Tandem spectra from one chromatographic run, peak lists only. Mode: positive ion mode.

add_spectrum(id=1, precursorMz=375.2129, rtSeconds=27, ions=[(116.071,13),(150.092,9),(198.113,11),(213.086,5),(214.098,7),(215.139,9),(216.123,35),(284.172,8),(285.181,46),(286.182,8),(293.149,18),(305.137,8),(341.172,9),(375.212,100)])

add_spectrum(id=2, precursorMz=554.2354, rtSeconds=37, ions=[(120.081,2),(132.081,2),(166.086,8),(178.086,6),(246.114,2),(264.123,13),(265.125,2),(282.133,3),(292.118,29),(293.122,5),(310.128,100),(311.132,18),(328.139,21),(329.143,4)])

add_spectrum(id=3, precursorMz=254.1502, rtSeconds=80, ions=[(81.046,27),(95.061,19),(123.056,100),(124.060,5),(151.085,4),(254.154,5)])

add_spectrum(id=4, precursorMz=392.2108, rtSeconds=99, ions=[(116.069,7),(128.107,4),(164.107,7),(197.129,8),(212.127,19),(229.155,6),(230.139,100),(231.140,13),(242.106,5),(248.153,6),(307.165,19),(308.167,6),(355.187,23),(373.196,4)])

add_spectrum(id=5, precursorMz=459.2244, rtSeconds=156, ions=[(142.065,5),(156.081,3),(170.059,14),(188.071,100),(189.072,13),(217.097,17)])

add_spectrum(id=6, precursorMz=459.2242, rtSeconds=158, ions=[(142.065,4),(155.085,3),(156.081,4),(170.059,10),(188.070,100),(189.072,13),(217.094,5)])

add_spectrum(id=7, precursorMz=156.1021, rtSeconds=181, ions=[(115.055,12),(116.062,5),(117.058,7),(128.056,2),(130.065,5),(131.072,2),(142.065,12),(143.073,100),(144.076,8),(154.067,4)])

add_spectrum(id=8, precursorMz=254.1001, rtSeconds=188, ions=[(141.017,30),(156.015,19),(156.080,39),(162.092,21),(166.068,81),(197.052,100),(198.053,17),(208.113,40),(212.071,17),(229.130,20)])

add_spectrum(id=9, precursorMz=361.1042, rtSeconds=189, ions=[(169.077,13),(170.060,32),(197.070,22),(213.065,24),(225.064,18),(269.094,24),(279.076,14),(297.087,18),(315.097,100),(316.100,17),(325.079,48),(343.094,95),(344.096,16),(361.102,15)])

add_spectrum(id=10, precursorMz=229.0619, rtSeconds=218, ions=[(128.047,3),(155.061,100),(156.064,10),(183.055,18),(198.092,2),(229.059,5)])

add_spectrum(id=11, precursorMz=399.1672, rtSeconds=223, ions=[(210.110,3),(251.106,3),(264.113,4),(265.121,7),(266.129,4),(267.124,2),(289.121,5),(338.150,5),(356.161,100),(357.164,22),(358.165,3),(399.166,24)])

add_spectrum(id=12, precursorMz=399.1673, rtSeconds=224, ions=[(144.080,4),(237.102,2),(250.097,3),(251.100,2),(264.113,4),(265.121,11),(266.128,8),(278.127,2),(289.121,7),(338.150,5),(356.161,100),(357.164,21),(358.165,3),(399.166,32)])

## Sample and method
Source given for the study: food metagenome
Acquired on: maXis
Extract: ethanol
Method: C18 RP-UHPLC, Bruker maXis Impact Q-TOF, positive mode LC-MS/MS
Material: food and beverage
Data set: Global Foodomics dataset 3500
Keywords: food
